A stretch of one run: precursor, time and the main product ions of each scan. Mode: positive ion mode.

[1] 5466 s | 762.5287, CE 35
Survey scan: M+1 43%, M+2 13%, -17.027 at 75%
* 744.223  100
* 634.258  34
* 333.755  29
* 606.450  28
* 593.444  28
* 701.618  26
* 744.934  25
* 562.611  24
* 457.309  19
* 739.307  18
* 632.243  18
* 708.530  17
* 415.248  17
* 601.899  16
* 745.791  16
* 525.320  16
* 443.408  16
* 604.202  15
* 698.789  14
* 435.382  14
* 672.195  13
* 590.811  13
* 664.604  13
* 334.359  13
* 487.719  12
* 547.468  11
* 438.152  10
* 702.233  10

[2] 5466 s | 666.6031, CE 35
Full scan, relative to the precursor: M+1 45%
* 648.391  100
* 606.225  23
* 610.141  17
* 613.077  13
* 337.234  13
* 578.311  13
* 629.332  12
* 649.285  12
* 493.439  12
* 628.153  12
* 592.590  10
* 466.261  9
* 630.613  8
* 544.052  8
* 233.064  8
* 311.301  7
* 576.255  7
* 287.319  7
* 417.230  7
* 536.641  7
* 322.185  6
* 591.396  6
* 518.348  6
* 423.356  6
* 582.329  6
* 595.578  6
* 434.364  6
* 425.348  6

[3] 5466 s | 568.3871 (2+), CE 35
* 496.806  100
* 992.482  15
* 330.690  14
* 550.349  12
* 551.409  11
* 352.508  9
* 522.110  9
* 291.172  9
* 251.874  8
* 696.459  7
* 405.598  7
* 509.283  7
* 273.381  7
* 533.512  7
* 536.642  6
* 243.080  6
* 652.412  6
* 898.524  5
* 510.191  5
* 549.479  5
* 220.992  4
* 942.103  4
* 537.624  4
* 440.462  4
* 308.744  4
* 519.005  4
* 508.137  4
* 668.912  4

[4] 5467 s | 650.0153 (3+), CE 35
* 631.329  100
* 632.486  76
* 549.761  48
* 589.407  47
* 561.182  29
* 375.428  25
* 463.454  22
* 399.384  21
* 377.211  21
* 613.759  21
* 519.646  21
* 311.213  20
* 507.419  19
* 461.356  18
* 593.595  18
* 307.215  17
* 345.363  16
* 450.747  16
* 614.509  16
* 517.491  16
* 405.178  16
* 591.086  16
* 241.091  16
* 327.167  15
* 309.416  15
* 277.373  14
* 547.646  14
* 443.284  14

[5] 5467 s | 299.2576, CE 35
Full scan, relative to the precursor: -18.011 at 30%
* 281.156  100
* 282.242  9
* 239.133  9
* 198.945  7
* 253.147  6
* 264.223  5
* 123.081  4
* 109.136  4
* 271.122  4
* 193.088  4
* 263.327  4

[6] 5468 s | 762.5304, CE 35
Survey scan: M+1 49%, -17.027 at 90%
* 332.305  100
* 498.756  72
* 742.549  70
* 681.706  67
* 367.174  59
* 726.312  55
* 503.752  55
* 745.420  53
* 732.520  52
* 485.489  50
* 685.819  50
* 314.928  49
* 507.371  46
* 674.397  40
* 718.391  36
* 578.766  32
* 602.559  31
* 569.250  28
* 744.515  26
* 397.326  25
* 676.676  25
* 408.165  24
* 702.556  24
* 309.348  21
* 641.921  19
* 556.489  18
* 584.026  18
* 670.530  18

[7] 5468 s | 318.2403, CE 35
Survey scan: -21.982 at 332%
* 300.974  100
* 300.188  64
* 283.195  26
* 286.923  22
* 262.192  21
* 268.968  12
* 168.945  8
* 212.955  7
* 108.946  7
* 251.105  7
* 255.166  6
* 127.059  6
* 280.209  6
* 95.058  5
* 232.126  5
* 97.040  5
* 107.094  5
* 101.048  5
* 241.082  5
* 258.178  4
* 141.095  4
* 115.067  4
* 272.922  4
* 211.239  4
* 297.363  4
* 242.799  3
* 235.858  3
* 151.090  3

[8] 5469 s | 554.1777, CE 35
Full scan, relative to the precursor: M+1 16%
* 535.529  100
* 536.636  61
* 537.255  47
* 493.376  40
* 453.305  38
* 495.556  37
* 465.313  31
* 321.159  31
* 437.288  31
* 427.392  30
* 479.482  29
* 520.539  29
* 379.336  29
* 337.314  27
* 293.160  27
* 423.233  23
* 435.409  23
* 182.161  23
* 494.381  22
* 331.141  21
* 458.945  20
* 348.362  20
* 422.302  19
* 311.178  19
* 475.373  18
* 424.261  18
* 364.372  18
* 492.255  18

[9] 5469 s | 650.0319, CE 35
* 631.354  100
* 589.338  69
* 592.030  53
* 561.384  41
* 632.502  41
* 318.276  35
* 447.515  34
* 592.944  33
* 503.064  32
* 547.224  31
* 522.432  31
* 549.366  29
* 369.331  28
* 590.547  27
* 422.485  26
* 613.982  25
* 572.766  23
* 604.458  23
* 615.102  22
* 545.505  21
* 537.522  21
* 519.650  21
* 593.591  20
* 507.449  20
* 465.474  20
* 588.176  20
* 525.047  18
* 535.081  18

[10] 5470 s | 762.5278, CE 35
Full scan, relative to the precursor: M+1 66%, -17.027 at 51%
* 744.678  100
* 490.327  82
* 726.538  79
* 743.562  63
* 614.316  61
* 457.260  52
* 416.160  46
* 668.730  42
* 648.403  42
* 436.356  39
* 535.300  33
* 406.373  30
* 265.304  28
* 438.306  26
* 267.245  24
* 283.080  24
* 531.527  22
* 227.142  22
* 727.140  21
* 653.081  21
* 486.241  19
* 379.065  19
* 644.608  18
* 600.610  17
* 295.048  17
* 702.598  17
* 510.204  17
* 487.101  16

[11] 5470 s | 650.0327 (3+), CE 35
* 631.211  100
* 632.415  61
* 561.424  47
* 593.461  42
* 589.839  40
* 575.350  39
* 587.463  31
* 518.917  28
* 543.455  28
* 325.390  25
* 605.450  22
* 321.127  22
* 592.596  21
* 361.283  20
* 550.450  18
* 313.332  18
* 327.120  18
* 573.452  17
* 459.251  17
* 406.821  16
* 192.197  16
* 433.118  15
* 465.510  15
* 311.132  14
* 607.115  14
* 360.366  14
* 417.434  14
* 447.683  13

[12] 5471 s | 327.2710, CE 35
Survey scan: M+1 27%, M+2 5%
* 310.189  100
* 250.181  7
* 292.334  7
* 228.140  5
* 282.256  5
* 143.041  4
* 214.091  4
* 296.764  4
* 129.946  4
* 311.097  3

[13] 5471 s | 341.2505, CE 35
* 323.199  100
* 296.262  12
* 295.217  5
* 305.298  5
* 209.025  4
* 182.886  4
* 173.034  3
* 186.995  3
* 223.218  3
* 143.079  3

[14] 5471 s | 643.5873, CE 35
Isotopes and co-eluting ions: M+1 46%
* 626.715  100
* 627.449  42
* 358.224  37
* 581.461  28
* 328.989  26
* 473.243  25
* 208.864  21
* 609.357  20
* 495.653  19
* 426.258  18
* 537.325  17
* 267.097  16
* 363.290  15
* 323.315  15
* 319.013  14
* 311.285  14
* 354.044  14
* 565.220  14
* 584.345  13
* 478.737  13
* 458.754  13
* 511.422  12
* 563.478  12
* 291.188  11
* 590.742  10
* 421.314  10
* 599.050  10
* 586.319  10

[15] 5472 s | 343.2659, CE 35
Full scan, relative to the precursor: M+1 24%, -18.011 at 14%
* 325.217  100
* 307.215  7
* 123.096  4
* 108.980  4

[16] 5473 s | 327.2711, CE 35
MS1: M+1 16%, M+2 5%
* 310.153  100
* 213.984  6
* 228.145  5
* 250.230  5
* 297.144  5
* 142.990  4
* 249.268  4
* 282.277  3
* 144.099  3
* 292.293  3

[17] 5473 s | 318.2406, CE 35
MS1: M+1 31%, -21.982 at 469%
* 300.997  100
* 300.253  75
* 280.286  20
* 262.066  15
* 283.128  14
* 269.105  12
* 261.067  8
* 255.095  7
* 108.980  7
* 187.139  7
* 185.143  6
* 215.130  5
* 277.293  5
* 96.924  5
* 143.140  5
* 155.167  5
* 275.192  5
* 206.072  5
* 256.040  4
* 148.846  4
* 169.045  4
* 227.094  4
* 122.958  4
* 126.875  4
* 150.100  3
* 178.163  3
* 116.123  3
* 249.052  3

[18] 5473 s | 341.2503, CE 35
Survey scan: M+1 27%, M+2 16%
* 323.199  100
* 296.259  8
* 172.956  6
* 295.240  5
* 187.037  5
* 305.262  4
* 209.082  4
* 223.174  3
* 142.929  3
* 121.018  3

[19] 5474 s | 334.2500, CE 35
* 280.170  100
* 316.148  40
* 298.225  8
* 263.089  3

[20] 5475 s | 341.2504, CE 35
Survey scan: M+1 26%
* 323.219  100
* 305.315  7
* 208.958  6
* 143.040  5
* 296.251  5
* 169.056  4
* 173.064  3
* 183.068  3

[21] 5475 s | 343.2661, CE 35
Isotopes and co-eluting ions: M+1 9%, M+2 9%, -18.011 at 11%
* 325.248  100
* 307.378  4
* 249.098  3

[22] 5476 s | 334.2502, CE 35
* 280.191  100
* 316.037  34
* 298.293  10
* 263.221  3

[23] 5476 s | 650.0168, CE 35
* 631.236  100
* 591.212  64
* 613.403  59
* 561.555  58
* 589.527  57
* 595.697  43
* 574.890  37
* 501.605  34
* 593.413  31
* 632.522  29
* 363.158  29
* 615.435  29
* 477.254  29
* 603.437  27
* 614.072  25
* 389.187  24
* 404.939  24
* 519.337  24
* 463.338  23
* 532.442  22
* 457.967  22
* 521.589  20
* 351.411  19
* 461.281  18
* 295.287  18
* 364.180  18
* 382.439  16
* 320.378  16

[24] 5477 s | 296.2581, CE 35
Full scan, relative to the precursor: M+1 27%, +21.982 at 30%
* 279.200  100
* 261.144  47
* 233.168  37
* 243.220  26
* 156.095  9
* 137.157  5
* 135.052  4
* 163.122  3
* 149.140  3
* 195.949  3

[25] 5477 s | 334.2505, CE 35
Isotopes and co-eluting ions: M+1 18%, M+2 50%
* 280.194  100
* 316.136  44
* 298.220  8

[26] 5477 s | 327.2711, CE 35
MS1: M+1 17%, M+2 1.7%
* 311.147  100
* 252.999  19
* 255.048  16
* 297.246  11
* 293.258  10
* 183.061  10
* 215.167  8
* 283.107  6
* 143.023  5
* 251.314  5
* 239.194  4
* 145.022  4
* 312.044  4
* 298.245  4
* 301.231  4
* 229.126  3
* 181.049  3
* 137.126  3
* 174.987  3

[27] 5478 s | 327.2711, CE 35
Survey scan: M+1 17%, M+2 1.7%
* 310.186  100
* 297.200  7
* 292.265  7
* 250.235  7
* 129.007  4
* 129.993  3
* 228.197  3
* 249.084  3

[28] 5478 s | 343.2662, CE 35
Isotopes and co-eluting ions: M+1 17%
* 325.215  100
* 307.346  5
* 137.089  3

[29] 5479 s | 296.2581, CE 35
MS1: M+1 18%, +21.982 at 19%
* 279.187  100
* 261.257  38
* 233.081  28
* 243.206  25
* 156.084  9
* 139.066  4
* 196.110  3

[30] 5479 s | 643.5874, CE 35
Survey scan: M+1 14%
* 625.445  100
* 373.193  38
* 471.320  28
* 555.361  26
* 437.414  25
* 583.478  25
* 309.190  22
* 588.205  19
* 413.751  19
* 529.946  19
* 337.300  17
* 451.121  17
* 531.370  16
* 516.547  16
* 267.229  15
* 472.708  15
* 441.301  15
* 496.829  15
* 285.042  13
* 297.112  13
* 356.404  13
* 597.347  13
* 269.268  13
* 569.252  12
* 282.940  12
* 495.247  11
* 301.307  11
* 339.264  11

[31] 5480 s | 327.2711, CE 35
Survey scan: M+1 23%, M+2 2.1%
* 311.179  100
* 252.954  15
* 250.999  14
* 255.158  11
* 182.990  6
* 283.168  5
* 157.061  4
* 298.051  4
* 312.275  4
* 213.127  3
* 247.269  3
* 293.096  3
* 181.029  3

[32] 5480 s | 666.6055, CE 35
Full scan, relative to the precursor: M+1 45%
* 649.373  100
* 631.385  40
* 421.515  36
* 393.245  26
* 475.456  24
* 565.503  24
* 579.556  23
* 607.323  21
* 419.139  19
* 388.131  19
* 461.266  18
* 271.233  18
* 477.081  18
* 489.404  17
* 435.365  17
* 625.351  16
* 309.229  16
* 305.333  16
* 650.357  15
* 423.436  15
* 388.878  13
* 551.372  13
* 407.356  12
* 463.333  12
* 537.589  12
* 335.358  11
* 619.304  11
* 449.336  11

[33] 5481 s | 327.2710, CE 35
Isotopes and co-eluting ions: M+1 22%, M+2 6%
* 311.261  100
* 252.909  28
* 250.980  15
* 283.127  8
* 255.187  7
* 183.034  7
* 293.202  6
* 137.029  6
* 155.061  4
* 298.307  4
* 181.051  4
* 287.786  3
* 131.009  3

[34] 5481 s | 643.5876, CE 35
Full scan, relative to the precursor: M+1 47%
* 625.398  100
* 525.596  43
* 569.316  41
* 435.181  40
* 555.372  33
* 497.598  31
* 624.228  25
* 397.436  25
* 293.058  24
* 589.671  23
* 425.258  22
* 607.379  21
* 581.639  20
* 485.683  19
* 471.379  18
* 410.221  18
* 585.581  17
* 265.190  17
* 437.242  16
* 509.327  16
* 472.832  14
* 490.412  14
* 221.104  14
* 543.356  14
* 327.104  14
* 603.034  14
* 285.195  14
* 487.243  13

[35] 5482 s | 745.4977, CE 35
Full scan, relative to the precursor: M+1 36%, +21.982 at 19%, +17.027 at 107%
* 727.597  100
* 573.234  78
* 445.416  31
* 703.045  30
* 557.379  30
* 269.198  25
* 685.480  23
* 263.131  22
* 710.259  21
* 231.034  20
* 671.394  19
* 507.423  18
* 687.719  18
* 295.253  18
* 573.951  17
* 709.308  17
* 492.995  17
* 307.229  16
* 686.991  15
* 701.081  15
* 673.739  14
* 489.409  13
* 577.411  12
* 522.915  12
* 321.287  12
* 399.314  12
* 615.270  11
* 501.334  10

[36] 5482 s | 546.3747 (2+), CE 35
* 474.718  100
* 528.258  9
* 652.347  9
* 529.202  8
* 273.385  8
* 510.806  7
* 221.166  6
* 295.539  6
* 267.289  6
* 854.680  5
* 948.458  5
* 229.498  5
* 430.512  4
* 564.515  4
* 493.177  4
* 291.295  4
* 251.306  4
* 317.143  4
* 537.884  4
* 396.575  4
* 475.456  4
* 696.493  4
* 500.371  4
* 330.761  4
* 608.273  4
* 308.499  3
* 486.430  3
* 465.885  3

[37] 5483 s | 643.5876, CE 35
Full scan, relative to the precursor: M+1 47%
* 626.619  100
* 608.429  47
* 431.419  46
* 627.436  37
* 601.057  36
* 586.204  32
* 418.890  27
* 609.584  25
* 569.922  25
* 337.102  24
* 571.527  23
* 371.238  22
* 427.666  22
* 545.468  22
* 525.726  20
* 513.435  20
* 324.990  19
* 289.679  19
* 470.875  19
* 414.270  18
* 309.096  18
* 577.332  18
* 595.116  17
* 542.361  15
* 591.206  14
* 613.948  14
* 221.813  12
* 445.285  12

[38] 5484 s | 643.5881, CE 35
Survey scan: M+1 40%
* 625.443  100
* 510.042  33
* 485.793  30
* 513.348  24
* 495.538  24
* 337.231  23
* 607.424  21
* 599.728  20
* 437.342  18
* 454.944  17
* 235.188  16
* 624.818  16
* 585.843  15
* 439.321  15
* 265.306  15
* 515.296  15
* 241.290  14
* 582.376  14
* 597.527  13
* 284.948  13
* 547.300  13
* 548.379  12
* 323.216  12
* 266.977  12
* 508.350  12
* 345.788  11
* 395.411  11
* 237.013  11

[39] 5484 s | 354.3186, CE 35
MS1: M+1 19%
* 313.210  100
* 336.265  67
* 331.097  41
* 295.290  4
* 337.314  3

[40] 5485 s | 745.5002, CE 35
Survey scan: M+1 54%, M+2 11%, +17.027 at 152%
* 515.588  100
* 727.269  87
* 457.084  64
* 465.204  61
* 671.539  60
* 613.307  50
* 615.335  40
* 371.139  39
* 523.328  39
* 314.155  38
* 499.418  36
* 638.336  36
* 493.686  35
* 686.770  31
* 531.312  31
* 565.245  30
* 666.052  29
* 461.333  29
* 587.245  28
* 358.354  26
* 398.369  24
* 361.191  23
* 366.216  22
* 647.065  21
* 260.266  21
* 437.237  19
* 623.455  19
* 445.305  19

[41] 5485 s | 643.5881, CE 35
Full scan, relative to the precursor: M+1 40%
* 626.321  100
* 609.067  77
* 567.426  69
* 627.374  64
* 546.427  61
* 338.183  46
* 403.738  45
* 586.428  44
* 602.685  44
* 280.881  44
* 339.206  43
* 512.430  41
* 420.500  38
* 580.881  36
* 335.232  34
* 572.345  34
* 600.861  33
* 341.215  31
* 381.185  30
* 556.965  27
* 566.332  24
* 582.396  24
* 368.889  22
* 239.139  21
* 371.035  20
* 416.134  20
* 583.940  19
* 265.255  19

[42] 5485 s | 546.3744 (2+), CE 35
* 474.839  100
* 537.807  23
* 529.245  10
* 273.514  8
* 948.467  7
* 528.470  6
* 374.517  6
* 251.547  6
* 475.799  5
* 487.231  5
* 352.361  4
* 854.546  4
* 291.149  4
* 295.365  4
* 339.256  3
* 466.260  3
* 949.382  3
* 485.297  3

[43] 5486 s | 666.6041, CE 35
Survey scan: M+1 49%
* 648.496  100
* 606.508  24
* 592.382  15
* 374.012  14
* 610.493  11
* 560.696  11
* 598.896  10
* 580.039  10
* 436.371  10
* 382.319  10
* 634.083  9
* 548.573  9
* 279.312  8
* 505.003  8
* 575.290  8
* 601.544  8
* 649.642  7
* 552.633  7
* 341.269  7
* 550.318  7
* 523.471  7
* 608.477  6
* 289.144  6
* 593.346  6
* 402.296  6
* 618.558  6
* 493.430  6
* 609.307  6

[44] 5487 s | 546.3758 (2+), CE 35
* 474.772  100
* 511.038  9
* 352.731  9
* 529.358  9
* 528.584  9
* 308.672  8
* 374.727  7
* 291.367  7
* 948.513  6
* 207.381  5
* 515.965  5
* 527.378  5
* 537.767  4
* 898.390  4
* 220.975  4
* 295.599  4
* 942.359  4
* 317.388  4
* 333.742  4
* 488.247  3
* 452.631  3
* 608.399  3
* 430.861  3
* 294.770  3
* 177.216  3

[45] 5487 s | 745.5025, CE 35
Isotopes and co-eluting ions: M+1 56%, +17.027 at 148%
* 727.126  100
* 709.577  71
* 645.567  70
* 558.118  65
* 313.295  62
* 479.280  60
* 671.462  60
* 615.266  57
* 613.291  54
* 254.994  52
* 573.554  52
* 703.939  49
* 515.515  46
* 285.014  46
* 683.577  41
* 546.667  41
* 597.430  37
* 397.280  37
* 367.296  34
* 375.191  32
* 495.032  32
* 405.860  31
* 634.973  30
* 265.123  28
* 600.388  27
* 529.443  25
* 473.320  24
* 292.967  23

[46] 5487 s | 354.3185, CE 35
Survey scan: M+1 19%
* 313.173  100
* 336.217  56
* 331.065  46
* 295.272  8

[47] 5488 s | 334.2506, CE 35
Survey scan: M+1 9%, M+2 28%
* 280.144  100
* 318.169  40
* 318.956  11
* 298.292  10
* 282.231  4
* 251.135  3

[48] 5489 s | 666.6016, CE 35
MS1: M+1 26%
* 648.524  100
* 649.548  30
* 606.383  22
* 450.320  14
* 608.233  12
* 564.619  9
* 395.301  9
* 476.407  9
* 605.779  9
* 592.633  8
* 618.626  8
* 547.869  7
* 369.237  7
* 545.695  7
* 600.376  7
* 647.292  7
* 466.430  6
* 617.481  6
* 587.303  6
* 281.318  6
* 392.265  6
* 352.391  6
* 499.288  6
* 590.289  5
* 607.305  5
* 575.642  5
* 589.418  5
* 626.398  5

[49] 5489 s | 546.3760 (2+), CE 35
* 474.701  100
* 528.857  16
* 948.332  10
* 251.386  8
* 352.702  8
* 229.553  7
* 898.452  5
* 520.079  5
* 374.397  5
* 527.628  5
* 291.253  5
* 696.236  5
* 330.533  5
* 854.514  5
* 537.791  4
* 221.080  4
* 430.972  4
* 418.434  4
* 652.526  4
* 486.486  4
* 460.779  3
* 510.338  3
* 452.574  3
* 405.911  3
* 515.554  3
* 165.091  3

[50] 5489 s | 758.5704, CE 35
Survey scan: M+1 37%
* 705.072  100
* 698.518  68
* 656.696  52
* 740.058  41
* 740.696  34
* 726.272  34
* 658.443  29
* 531.461  26
* 610.631  25
* 395.184  24
* 281.154  23
* 717.143  22
* 570.838  22
* 443.060  21
* 341.123  20
* 572.459  19
* 651.487  19
* 524.061  19
* 722.530  17
* 343.096  16
* 415.167  16
* 394.233  15
* 492.315  15
* 496.708  13
* 442.083  12
* 584.609  12
* 361.391  12
* 465.968  12

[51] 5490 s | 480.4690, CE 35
* 462.275  100
* 463.135  44
* 433.981  37
* 435.436  21
* 419.944  20
* 408.798  16
* 322.303  12
* 418.366  12
* 438.975  11
* 281.345  11
* 471.845  11
* 295.320  10
* 349.294  10
* 376.676  10
* 412.734  10
* 326.223  9
* 421.348  9
* 280.226  9
* 437.406  8
* 283.086  8
* 444.261  8
* 305.247  8
* 224.203  7
* 452.551  7
* 257.226  7
* 392.153  7
* 338.801  6
* 406.341  6

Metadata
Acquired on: LTQ-FT (Thermo Fisher Scientific)
Sample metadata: blank or medium control
Study: LC-MS analysis of parsley
Accession: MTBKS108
